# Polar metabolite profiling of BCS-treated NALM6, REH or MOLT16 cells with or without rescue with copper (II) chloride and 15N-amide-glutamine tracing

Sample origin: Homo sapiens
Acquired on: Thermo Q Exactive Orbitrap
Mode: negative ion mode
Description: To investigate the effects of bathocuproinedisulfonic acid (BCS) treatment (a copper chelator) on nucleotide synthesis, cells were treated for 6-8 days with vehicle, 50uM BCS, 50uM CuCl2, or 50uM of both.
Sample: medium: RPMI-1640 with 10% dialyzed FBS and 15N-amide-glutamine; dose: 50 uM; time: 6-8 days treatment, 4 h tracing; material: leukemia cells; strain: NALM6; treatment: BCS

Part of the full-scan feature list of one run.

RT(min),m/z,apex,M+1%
12.76,139.995,3.0e5,-
12.76,229.977,2.4e5,-
12.76,462.062,2.2e5,-
12.76,166.016,2.2e5,-
12.76,330.047,2.0e5,-
12.76,116.001,1.8e5,-
12.76,126.988,1.5e5,-
12.76,267.073,1.4e5,-
12.76,336.066,1.4e5,-
12.76,155.978,1.3e5,-
12.76,177.042,1.3e5,-
12.76,368.063,1.3e5,-
12.78,418.963,5.8e5,-
12.78,197.995,1.3e6,-
12.78,198.062,1.1e6,9
12.78,128.037,1.0e6,-
12.78,219.969,9.9e5,5
12.78,154.003,3.1e5,-
12.78,378.049,3.0e5,-
12.78,154.049,2.9e5,-
12.78,226.019,2.8e5,-
12.78,422.088,2.5e5,-
12.78,251.041,2.5e5,-
12.78,125.008,2.4e5,-
12.78,458.903,2.2e5,-
12.78,167.990,1.9e5,-
12.78,200.995,1.8e5,-
12.78,372.058,1.8e5,-
12.78,94.996,1.5e5,-
12.78,287.041,1.4e5,8
12.80,233.031,1.5e5,-
12.81,153.992,4.2e5,-
12.81,339.057,3.0e5,14
12.81,109.009,1.2e5,-
12.83,461.058,9.5e5,-
12.83,123.996,3.1e5,-
12.83,349.042,2.8e5,21
12.83,131.000,2.0e5,-
12.83,460.901,1.5e5,-
12.86,172.027,6.4e5,-
